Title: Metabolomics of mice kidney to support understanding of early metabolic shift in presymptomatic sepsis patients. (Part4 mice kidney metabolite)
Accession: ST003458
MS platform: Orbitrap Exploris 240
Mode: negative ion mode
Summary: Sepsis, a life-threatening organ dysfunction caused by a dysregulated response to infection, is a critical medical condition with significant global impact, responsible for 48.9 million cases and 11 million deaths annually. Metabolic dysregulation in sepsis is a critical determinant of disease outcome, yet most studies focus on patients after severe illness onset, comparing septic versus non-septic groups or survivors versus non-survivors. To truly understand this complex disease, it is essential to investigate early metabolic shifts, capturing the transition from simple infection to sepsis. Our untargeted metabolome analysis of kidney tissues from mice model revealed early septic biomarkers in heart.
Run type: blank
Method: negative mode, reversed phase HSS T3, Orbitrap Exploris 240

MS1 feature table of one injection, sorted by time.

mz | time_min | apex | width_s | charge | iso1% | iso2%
165.933 | 0.09 | 2.7e4 | 15 | - | - | -
200.859 | 0.11 | 7.4e4 | 9 | - | - | -
191.860 | 0.11 | 4.0e4 | 9 | - | - | -
265.851 | 0.12 | 5.3e4 | 11 | - | - | -
328.894 | 0.12 | 4.6e4 | 10 | - | - | -
291.884 | 0.12 | 2.7e4 | 8 | - | - | -
220.814 | 0.13 | 2.3e4 | 9 | - | - | -
224.896 | 0.15 | 7.2e4 | 13 | - | - | -
159.897 | 0.15 | 6.1e4 | 14 | - | - | -
133.907 | 0.16 | 9.0e4 | 7 | - | - | -
169.834 | 0.16 | 4.3e4 | 7 | - | - | -
155.866 | 0.16 | 4.0e4 | 9 | - | - | -
232.859 | 0.16 | 3.1e4 | 11 | - | - | -
211.831 | 0.16 | 2.8e4 | 9 | - | - | -
259.816 | 0.16 | 2.5e4 | 10 | - | - | -
346.827 | 0.16 | 2.4e4 | 19 | - | - | -
128.871 | 0.16 | 2.3e4 | 13 | - | - | -
218.817 | 0.16 | 2.3e4 | 9 | - | - | -
148.879 | 0.17 | 1.1e5 | 13 | - | - | -
123.878 | 0.17 | 9.6e4 | 12 | - | - | -
199.805 | 0.17 | 9.1e4 | 8 | - | - | -
257.819 | 0.17 | 6.5e4 | 13 | - | - | -
255.822 | 0.17 | 6.2e4 | 10 | - | - | -
230.843 | 0.17 | 5.9e4 | 12 | - | - | -
179.842 | 0.17 | 4.1e4 | 11 | - | - | -
177.845 | 0.17 | 4.0e4 | 10 | - | - | -
223.839 | 0.17 | 3.4e4 | 11 | - | - | -
437.814 | 0.17 | 2.5e4 | 21 | - | - | -
210.880 | 0.18 | 5.0e4 | 8 | - | - | -
344.829 | 0.18 | 3.6e4 | 10 | - | - | -
342.833 | 0.18 | 2.6e4 | 16 | - | - | -
169.925 | 0.19 | 8.8e4 | 16 | - | - | -
279.905 | 0.19 | 3.9e4 | 11 | - | - | -
238.875 | 0.21 | 9.3e4 | 10 | - | - | -
165.844 | 0.21 | 9.0e4 | 10 | - | - | -
213.873 | 0.21 | 8.8e4 | 12 | - | - | -
242.887 | 0.21 | 5.5e4 | 12 | - | - | -
157.863 | 0.21 | 4.8e4 | 13 | - | - | -
293.885 | 0.21 | 3.8e4 | 9 | - | - | -
283.856 | 0.21 | 2.4e4 | 12 | - | - | -
228.846 | 0.22 | 9.3e4 | 11 | - | - | -
145.881 | 0.22 | 7.0e4 | 9 | - | - | -
234.924 | 0.22 | 6.6e4 | 13 | - | - | -
289.935 | 0.22 | 3.2e4 | 9 | - | - | -
209.922 | 0.22 | 2.7e4 | 7 | - | - | -
135.895 | 0.22 | 2.4e4 | 11 | - | - | -
240.872 | 0.23 | 3.6e4 | 12 | - | - | -
162.934 | 0.23 | 3.1e4 | 52 | - | - | -
265.890 | 0.23 | 2.9e4 | 11 | - | - | -
383.851 | 0.23 | 2.4e4 | 6 | - | - | -
93.909 | 0.24 | 3.8e4 | 12 | - | - | -
613.717 | 0.24 | 3.4e4 | 7 | - | - | -
107.907 | 0.24 | 3.2e4 | 11 | - | - | -
208.934 | 0.24 | 2.9e4 | 19 | - | - | -
89.941 | 0.24 | 2.5e4 | 7 | - | - | -
350.858 | 0.24 | 2.4e4 | 19 | - | - | -
219.951 | 0.25 | 7.3e4 | 9 | - | - | -
146.931 | 0.25 | 6.2e4 | 55 | - | - | -
184.957 | 0.25 | 5.7e4 | 19 | - | - | -
646.687 | 0.25 | 4.5e4 | 7 | - | - | -
191.936 | 0.25 | 3.1e4 | 23 | - | - | -
301.885 | 0.25 | 3.0e4 | 11 | - | - | -
171.905 | 0.25 | 2.6e4 | 11 | - | - | -
497.813 | 0.25 | 2.3e4 | 7 | - | - | -
498.785 | 0.26 | 1.0e5 | 13 | - | - | -
654.720 | 0.26 | 9.4e4 | 7 | 1 | 36 | -
539.787 | 0.26 | 4.4e4 | 10 | - | - | -
209.927 | 0.26 | 4.4e4 | 8 | - | - | -
88.933 | 0.26 | 3.5e4 | 13 | - | - | -
302.875 | 0.26 | 3.4e4 | 9 | - | - | -
673.705 | 0.26 | 3.2e4 | 13 | - | - | -
119.932 | 0.26 | 3.0e4 | 11 | - | - | -
320.864 | 0.26 | 2.8e4 | 12 | - | - | -
232.931 | 0.28 | 7.7e4 | 11 | - | - | -
148.919 | 0.28 | 7.0e4 | 28 | - | - | -
509.797 | 0.28 | 5.8e4 | 6 | - | - | -
131.952 | 0.28 | 4.7e4 | 12 | - | - | -
285.909 | 0.28 | 4.5e4 | 20 | - | - | -
161.926 | 0.28 | 4.5e4 | 56 | - | - | -
469.782 | 0.28 | 4.4e4 | 7 | - | - | -
157.931 | 0.28 | 4.3e4 | 9 | - | - | -
525.808 | 0.28 | 3.3e4 | 12 | - | - | -
421.796 | 0.28 | 3.2e4 | 9 | - | - | -
343.870 | 0.28 | 3.2e4 | 13 | - | - | -
142.897 | 0.28 | 3.1e4 | 9 | - | - | -
194.924 | 0.28 | 2.4e4 | 74 | - | - | -
582.715 | 0.28 | 2.3e4 | 7 | - | - | -
274.859 | 0.29 | 1.1e5 | 20 | 1 | 16 | -
416.797 | 0.29 | 1.1e5 | 9 | - | - | -
482.790 | 0.29 | 1.0e5 | 6 | 1 | 24 | 57
188.933 | 0.29 | 9.8e4 | 9 | - | - | -
453.786 | 0.29 | 9.6e4 | 13 | - | - | -
334.864 | 0.29 | 9.5e4 | 4 | - | - | -
100.905 | 0.29 | 9.2e4 | 7 | - | - | -
262.858 | 0.29 | 9.1e4 | 6 | - | - | -
554.719 | 0.29 | 8.7e4 | 7 | - | - | -
188.942 | 0.29 | 7.9e4 | 8 | - | - | -
121.913 | 0.29 | 7.7e4 | 7 | - | - | -
138.907 | 0.29 | 7.3e4 | 9 | - | - | -
298.835 | 0.29 | 6.3e4 | 6 | - | - | -
270.866 | 0.29 | 6.1e4 | 6 | - | - | -
316.870 | 0.29 | 6.0e4 | 4 | - | - | -
408.788 | 0.29 | 6.0e4 | 7 | - | - | -
117.936 | 0.29 | 5.8e4 | 55 | - | - | -
340.854 | 0.29 | 5.6e4 | 6 | - | - | -
100.904 | 0.29 | 5.5e4 | 5 | - | - | -
163.929 | 0.29 | 5.5e4 | 7 | - | - | -
280.869 | 0.29 | 5.4e4 | 6 | - | - | -
263.866 | 0.29 | 5.3e4 | 13 | - | - | -
334.880 | 0.29 | 4.8e4 | 15 | - | - | -
207.918 | 0.29 | 4.7e4 | 10 | - | - | -
418.796 | 0.29 | 4.6e4 | 16 | - | - | -
349.837 | 0.29 | 4.6e4 | 5 | - | - | -
556.719 | 0.29 | 4.6e4 | 7 | - | - | -
229.937 | 0.29 | 4.1e4 | 8 | - | - | -
264.874 | 0.29 | 4.1e4 | 4 | - | - | -
175.942 | 0.29 | 4.0e4 | 12 | - | - | -
476.818 | 0.29 | 3.5e4 | 12 | - | - | -
157.942 | 0.29 | 3.5e4 | 4 | - | - | -
562.727 | 0.29 | 3.5e4 | 15 | - | - | -
447.815 | 0.29 | 3.4e4 | 11 | - | - | -
292.869 | 0.29 | 3.4e4 | 7 | - | - | -
339.838 | 0.29 | 3.4e4 | 8 | - | - | -
169.945 | 0.29 | 3.3e4 | 32 | - | - | -
609.723 | 0.29 | 3.2e4 | 6 | - | - | -
683.648 | 0.29 | 3.1e4 | 7 | - | - | -
108.936 | 0.29 | 3.1e4 | 14 | - | - | -
449.792 | 0.29 | 2.9e4 | 4 | - | - | -
334.825 | 0.29 | 2.9e4 | 14 | - | - | -
201.932 | 0.29 | 2.8e4 | 8 | - | - | -
123.911 | 0.29 | 2.8e4 | 6 | - | - | -
94.917 | 0.29 | 2.7e4 | 6 | - | - | -
159.916 | 0.29 | 2.5e4 | 12 | - | - | -
451.791 | 0.29 | 2.3e4 | 13 | - | - | -
257.914 | 0.30 | 9.8e4 | 21 | 1 | 28 | -
334.838 | 0.30 | 9.2e4 | 22 | - | - | -
145.941 | 0.30 | 9.0e4 | 13 | - | - | -
182.897 | 0.30 | 8.1e4 | 14 | - | - | -
200.933 | 0.30 | 7.9e4 | 39 | - | - | -
335.862 | 0.30 | 7.0e4 | 5 | - | - | -
330.887 | 0.30 | 6.2e4 | 8 | - | - | -
104.929 | 0.30 | 6.0e4 | 46 | - | - | -
189.932 | 0.30 | 5.9e4 | 9 | - | - | -
100.953 | 0.30 | 5.8e4 | 13 | - | - | -
321.872 | 0.30 | 5.6e4 | 6 | - | - | -
212.882 | 0.30 | 5.0e4 | 14 | - | - | -
203.906 | 0.30 | 4.8e4 | 7 | - | - | -
159.887 | 0.30 | 4.8e4 | 12 | - | - | -
492.794 | 0.30 | 4.4e4 | 6 | - | - | -
92.920 | 0.30 | 4.3e4 | 6 | - | - | -
172.938 | 0.30 | 4.3e4 | 23 | - | - | -
420.790 | 0.30 | 4.1e4 | 15 | - | - | -
153.900 | 0.30 | 4.1e4 | 12 | - | - | -
252.829 | 0.30 | 3.9e4 | 6 | - | - | -
566.721 | 0.30 | 3.8e4 | 6 | 1 | 50 | 50
305.860 | 0.30 | 3.8e4 | 8 | - | - | -
235.910 | 0.30 | 3.7e4 | 7 | - | - | -
599.718 | 0.30 | 3.6e4 | 6 | - | - | -
185.947 | 0.30 | 3.4e4 | 8 | - | - | -
294.869 | 0.30 | 3.3e4 | 8 | - | - | -
306.868 | 0.30 | 3.0e4 | 11 | - | - | -
297.827 | 0.30 | 2.9e4 | 20 | - | - | -
486.786 | 0.30 | 2.9e4 | 10 | - | - | -
316.801 | 0.30 | 2.8e4 | 9 | - | - | -
325.833 | 0.30 | 2.8e4 | 8 | - | - | -
558.716 | 0.30 | 2.4e4 | 8 | - | - | -
290.854 | 0.30 | 2.3e4 | 9 | - | - | -
660.709 | 0.31 | 5.3e4 | 21 | - | - | -
253.919 | 0.31 | 2.3e4 | 12 | - | - | -
196.941 | 0.32 | 1.1e5 | 42 | - | - | -
159.869 | 0.32 | 1.0e5 | 21 | - | - | -
210.885 | 0.32 | 7.7e4 | 11 | - | - | -
128.878 | 0.32 | 6.8e4 | 16 | - | - | -
197.890 | 0.32 | 4.3e4 | 14 | - | - | -
342.871 | 0.32 | 4.3e4 | 9 | - | - | -
459.799 | 0.32 | 3.9e4 | 19 | - | - | -
215.926 | 0.32 | 3.7e4 | 14 | - | - | -
189.858 | 0.32 | 3.5e4 | 14 | - | - | -
255.770 | 0.32 | 2.5e4 | 11 | - | - | -
178.880 | 0.34 | 7.1e4 | 16 | - | - | -
138.860 | 0.34 | 5.6e4 | 15 | - | - | -
187.861 | 0.34 | 3.7e4 | 14 | - | - | -
336.835 | 0.34 | 3.7e4 | 17 | - | - | -
387.794 | 0.34 | 3.6e4 | 22 | - | - | -
193.877 | 0.34 | 3.1e4 | 11 | - | - | -
236.759 | 0.34 | 3.0e4 | 9 | - | - | -
149.887 | 0.34 | 2.4e4 | 16 | - | - | -
232.764 | 0.35 | 1.1e5 | 12 | - | - | -
199.936 | 0.35 | 5.9e4 | 37 | - | - | -
161.885 | 0.35 | 3.2e4 | 11 | - | - | -
318.798 | 0.35 | 2.3e4 | 6 | - | - | -
164.836 | 0.36 | 5.1e4 | 22 | - | - | -
183.848 | 0.36 | 3.2e4 | 16 | - | - | -
424.805 | 0.36 | 2.7e4 | 17 | - | - | -
437.793 | 0.36 | 2.4e4 | 16 | - | - | -
234.761 | 0.37 | 7.6e4 | 11 | - | - | -
230.766 | 0.37 | 6.1e4 | 11 | - | - | -
188.908 | 0.37 | 3.5e4 | 12 | - | - | -
260.838 | 0.37 | 2.9e4 | 11 | - | - | -
185.845 | 0.37 | 2.6e4 | 21 | - | - | -
